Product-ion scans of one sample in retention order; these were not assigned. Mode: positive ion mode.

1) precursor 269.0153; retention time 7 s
<mass_to_charge>73.0471 80.0359 85.9031 91.0579 230.9993 254.9610 266.9980</mass_to_charge>
<abundance>63 16 15 81 27 43 100</abundance>

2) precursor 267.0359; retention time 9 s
<mass_to_charge>73.0476 91.0580 211.0277 220.8327 225.0427 227.0222 229.0017 240.9483 247.0125 251.0030 252.9842 265.0205 267.0354</mass_to_charge>
<abundance>78 100 4 5 11 11 39 8 5 6 30 20 26</abundance>

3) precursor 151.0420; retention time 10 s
<mass_to_charge>67.0550 73.0475 79.0552 81.0707 82.9585 91.0582 93.0552 95.0497 95.0862 97.9014 105.0708 109.0653 109.1021 123.0561 151.0417</mass_to_charge>
<abundance>32 32 40 45 27 45 36 32 77 29 42 62 32 35 100</abundance>

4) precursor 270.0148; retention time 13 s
<mass_to_charge>156.8253 219.9275 237.1565 258.2692 267.9987</mass_to_charge>
<abundance>88 81 86 94 100</abundance>

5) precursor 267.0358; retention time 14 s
<mass_to_charge>73.0475 75.0269 91.0580 211.0271 220.7903 220.8115 225.0440 227.0230 229.0017 240.9479 251.0038 252.9843 265.0206 267.0353</mass_to_charge>
<abundance>98 5 100 8 5 6 8 16 42 9 7 25 21 16</abundance>

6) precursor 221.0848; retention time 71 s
<mass_to_charge>51.0374 57.9699 71.0819 73.0476 85.0142 85.9786 91.0581 214.8488 221.0845</mass_to_charge>
<abundance>4 4 4 58 4 5 100 5 18</abundance>

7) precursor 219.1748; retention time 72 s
<mass_to_charge>70.1015 107.0870 120.0811 132.9586 172.0061 203.1435 217.0403 219.1747</mass_to_charge>
<abundance>4 3 8 4 14 25 3 100</abundance>

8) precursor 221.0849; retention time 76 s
<mass_to_charge>73.0476 91.0581 99.0240 124.0487 221.0841</mass_to_charge>
<abundance>53 100 5 4 17</abundance>

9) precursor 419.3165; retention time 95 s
<mass_to_charge>57.0707 71.0863 85.1019 89.9050 149.0238 218.1918</mass_to_charge>
<abundance>49 100 47 5 94 18</abundance>

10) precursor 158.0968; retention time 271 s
<mass_to_charge>72.0816 102.0923 113.0602 116.9727 149.1853 152.9698 158.0969</mass_to_charge>
<abundance>12 1 12 8 1 3 100</abundance>

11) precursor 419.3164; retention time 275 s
<mass_to_charge>57.0707 71.0863 85.1019 149.0238 218.2002</mass_to_charge>
<abundance>46 100 56 98 15</abundance>

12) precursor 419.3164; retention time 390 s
<mass_to_charge>57.0707 71.0863 85.1020 149.0238 303.3346</mass_to_charge>
<abundance>41 100 41 91 5</abundance>

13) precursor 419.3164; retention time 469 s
<mass_to_charge>57.0708 71.0863 85.1020 149.0238</mass_to_charge>
<abundance>44 100 42 96</abundance>

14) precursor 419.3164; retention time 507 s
<mass_to_charge>57.0707 71.0863 85.1019 149.0237</mass_to_charge>
<abundance>44 100 47 93</abundance>

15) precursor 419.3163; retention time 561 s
<mass_to_charge>57.0707 71.0863 85.1019 149.0238 303.3241</mass_to_charge>
<abundance>54 99 48 100 9</abundance>

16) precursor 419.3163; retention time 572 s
<mass_to_charge>57.0708 71.0863 85.1019 149.0238 303.3085 303.3460 416.0304</mass_to_charge>
<abundance>42 100 53 91 6 6 4</abundance>

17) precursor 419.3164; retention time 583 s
<mass_to_charge>57.0707 71.0864 85.1020 149.0238 303.3332</mass_to_charge>
<abundance>47 100 50 96 6</abundance>

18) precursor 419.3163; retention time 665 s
<mass_to_charge>57.0707 71.0863 85.1019 149.0237 216.9853 303.3328</mass_to_charge>
<abundance>46 100 55 96 21 6</abundance>

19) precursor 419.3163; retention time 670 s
<mass_to_charge>57.0707 71.0863 85.1019 149.0238 303.3250</mass_to_charge>
<abundance>45 100 45 95 6</abundance>

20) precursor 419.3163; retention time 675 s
<mass_to_charge>57.0707 71.0863 85.1019 149.0238 303.3093 303.3415</mass_to_charge>
<abundance>41 100 48 93 4 5</abundance>

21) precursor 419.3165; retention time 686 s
<mass_to_charge>57.0708 71.0863 85.1019 149.0238 216.9419 303.3334</mass_to_charge>
<abundance>47 100 50 98 18 6</abundance>

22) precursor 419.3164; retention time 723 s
<mass_to_charge>57.0707 71.0863 85.1019 149.0238 303.3270</mass_to_charge>
<abundance>48 100 45 99 6</abundance>

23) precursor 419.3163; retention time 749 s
<mass_to_charge>57.0707 71.0863 85.1019 149.0237</mass_to_charge>
<abundance>45 100 46 98</abundance>

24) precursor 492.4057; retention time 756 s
<mass_to_charge>57.0707 74.0972 264.9642 303.3341 401.7953</mass_to_charge>
<abundance>13 100 5 11 5</abundance>

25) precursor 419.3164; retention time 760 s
<mass_to_charge>57.0707 71.0863 85.1019 149.0238</mass_to_charge>
<abundance>50 100 48 97</abundance>

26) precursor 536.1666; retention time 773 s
<mass_to_charge>73.0475 91.0581 149.0452 167.0558 225.0434 239.0955 281.0517 283.0312 299.0623 303.3348 344.9773 359.0308 415.0362</mass_to_charge>
<abundance>14 34 11 54 7 8 12 9 100 5 21 10 14</abundance>

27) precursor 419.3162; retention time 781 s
<mass_to_charge>57.0707 71.0863 85.1019 149.0237</mass_to_charge>
<abundance>50 100 60 92</abundance>

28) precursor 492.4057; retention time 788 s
<mass_to_charge>55.2000 57.0706 74.0972 123.5581 219.5831 303.3152</mass_to_charge>
<abundance>5 10 100 5 6 11</abundance>

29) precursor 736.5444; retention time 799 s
<mass_to_charge>57.0707 59.0500 74.0972 117.0919 383.1403 439.2029 495.2679 551.3287 607.3934</mass_to_charge>
<abundance>13 16 100 4 5 6 11 5 6</abundance>

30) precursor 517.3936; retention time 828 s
<mass_to_charge>54.9421 74.0971 149.8104 159.1729 197.0117 198.9922 206.8373 213.0063 214.7862 214.9861 225.0443 229.0023 232.9964 239.0573 241.0379 247.0123 248.9906 255.0547 257.0331 303.3331 495.9268 517.3904</mass_to_charge>
<abundance>6 6 7 6 16 14 6 37 6 52 10 100 17 10 12 18 6 11 11 14 6 10</abundance>

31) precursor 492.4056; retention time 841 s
<mass_to_charge>57.0707 74.0972 249.1358 279.7529</mass_to_charge>
<abundance>12 100 4 4</abundance>

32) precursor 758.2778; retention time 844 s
<mass_to_charge>57.0707 59.0499 74.0972</mass_to_charge>
<abundance>14 18 100</abundance>

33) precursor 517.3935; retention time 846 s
<mass_to_charge>57.8910 64.9498 112.9557 137.0987 197.0125 198.9917 213.0068 214.9864 218.0683 225.0440 229.0018 230.9813 232.9962 239.0589 247.0132 255.0536 257.0316 303.3378 323.3298 517.3897</mass_to_charge>
<abundance>6 6 6 6 21 14 34 54 35 5 100 12 9 10 14 10 11 8 8 19</abundance>

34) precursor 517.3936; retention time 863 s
<mass_to_charge>74.0974 160.9507 175.2220 197.0118 198.9920 213.0063 214.9867 229.0019 230.9807 232.9954 239.0600 241.0394 247.0123 248.9930 255.0534 257.0334 517.3935</mass_to_charge>
<abundance>5 5 7 25 19 35 48 100 9 12 12 12 16 9 10 19 21</abundance>

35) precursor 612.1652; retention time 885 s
<mass_to_charge>59.0499 73.0477 91.0581 167.0553 218.7505 223.0642 225.0435 227.0235 281.0540 283.0330 285.0098 297.0816 299.0623 355.0707 523.5534</mass_to_charge>
<abundance>16 10 22 5 15 26 33 6 10 6 14 5 100 27 4</abundance>

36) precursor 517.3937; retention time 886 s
<mass_to_charge>197.0115 198.9912 213.0069 214.9863 225.0430 229.0021 230.9811 232.9976 239.0585 241.0374 247.0120 255.0548 257.0326 517.3903</mass_to_charge>
<abundance>25 17 33 50 11 100 9 15 7 6 18 10 10 10</abundance>

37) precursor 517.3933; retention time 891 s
<mass_to_charge>60.0219 109.0661 176.9399 197.0119 198.9913 213.0069 214.9865 225.0428 229.0021 230.9818 232.9954 239.0592 241.0377 247.0119 248.9910 255.0538 257.0323 434.1208 517.3913</mass_to_charge>
<abundance>6 5 7 20 19 35 49 8 100 8 16 16 14 23 10 11 18 6 23</abundance>

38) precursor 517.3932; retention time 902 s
<mass_to_charge>51.9849 57.0393 121.9163 176.1039 197.0117 198.9910 209.2349 213.0073 214.9861 225.0432 229.0016 232.9970 239.0591 241.0384 247.0125 248.9918 255.0548 257.0327 383.1011 517.3918</mass_to_charge>
<abundance>5 6 7 6 23 16 6 34 47 6 100 18 15 12 14 11 7 13 6 12</abundance>

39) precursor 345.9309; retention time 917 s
<mass_to_charge>70.0660 98.0608 115.9799 156.0109 172.0060 174.0216 190.0165 200.0010 208.8840 218.0117 226.8945 236.8779 236.9157 241.0277 253.9288 254.8887 254.9258 263.9127 264.8732 264.9081 281.9240 282.8843 282.9206 283.8133 297.8282 313.8221 335.8435 341.8538</mass_to_charge>
<abundance>10 25 12 99 79 70 23 100 21 84 30 11 10 9 14 9 9 31 31 13 19 16 12 8 17 8 49 8</abundance>

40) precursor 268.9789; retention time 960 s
<mass_to_charge>92.9311 158.8363 221.2582 254.9626 267.0002 268.9785</mass_to_charge>
<abundance>2 2 2 3 5 100</abundance>

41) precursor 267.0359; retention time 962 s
<mass_to_charge>62.9366 68.0505 73.0475 91.0581 227.0221 229.0025 240.9479 251.0028 252.9838 265.0193 267.0336</mass_to_charge>
<abundance>7 8 66 100 11 38 13 10 20 22 14</abundance>

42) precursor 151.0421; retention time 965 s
<mass_to_charge>54.9878 63.9431 78.8718 81.0705 89.0540 93.0703 95.0501 95.0864 109.0652 123.0811 131.9539 151.0420</mass_to_charge>
<abundance>34 47 30 39 35 42 35 53 60 56 79 100</abundance>

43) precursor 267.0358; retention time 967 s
<mass_to_charge>73.0476 78.1120 91.0581 159.8403 180.8236 181.0152 198.1433 227.0233 229.0031 240.9470 251.0048 252.9845 265.0220 267.0321</mass_to_charge>
<abundance>76 6 100 7 5 6 6 9 33 12 9 23 18 13</abundance>

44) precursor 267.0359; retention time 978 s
<mass_to_charge>73.0476 91.0581 211.0284 225.0438 227.0229 229.0019 240.9481 247.0142 251.0048 252.9839 265.0199 267.0356</mass_to_charge>
<abundance>73 100 7 7 16 37 10 5 5 29 24 19</abundance>

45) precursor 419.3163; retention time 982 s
<mass_to_charge>57.0707 71.0863 85.1019 149.0238 218.1960 218.2219 303.3314</mass_to_charge>
<abundance>44 100 49 91 12 7 4</abundance>

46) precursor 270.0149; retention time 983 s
<mass_to_charge>53.2875 83.8151 208.8064 211.6793 224.4445 255.2673</mass_to_charge>
<abundance>61 53 53 59 100 63</abundance>

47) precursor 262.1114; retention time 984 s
<mass_to_charge>73.0475 91.0581 112.9738 118.0253 219.9258 219.9483 220.1438 221.0847 239.0957</mass_to_charge>
<abundance>43 61 5 5 5 14 5 24 100</abundance>

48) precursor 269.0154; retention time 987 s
<mass_to_charge>73.0473 74.9497 91.0577 254.9609 266.9984</mass_to_charge>
<abundance>46 18 75 42 100</abundance>

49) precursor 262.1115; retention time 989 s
<mass_to_charge>73.0475 91.0581 116.0543 221.0855 223.0636 239.0955</mass_to_charge>
<abundance>35 58 5 19 7 100</abundance>

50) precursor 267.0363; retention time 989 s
<mass_to_charge>73.0476 91.0581 114.0743 209.0115 223.0282 224.9809 225.0444 227.0228 229.0016 240.9474 247.0122 251.0049 252.9837 254.9640 256.9423 265.0209 267.0350</mass_to_charge>
<abundance>100 95 4 4 5 6 9 10 43 18 4 7 23 5 6 15 17</abundance>

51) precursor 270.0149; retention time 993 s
<mass_to_charge>50.3463 66.8498 96.3056 268.0017</mass_to_charge>
<abundance>46 47 50 100</abundance>

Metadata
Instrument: Q Exactive HF
Run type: blank
Title: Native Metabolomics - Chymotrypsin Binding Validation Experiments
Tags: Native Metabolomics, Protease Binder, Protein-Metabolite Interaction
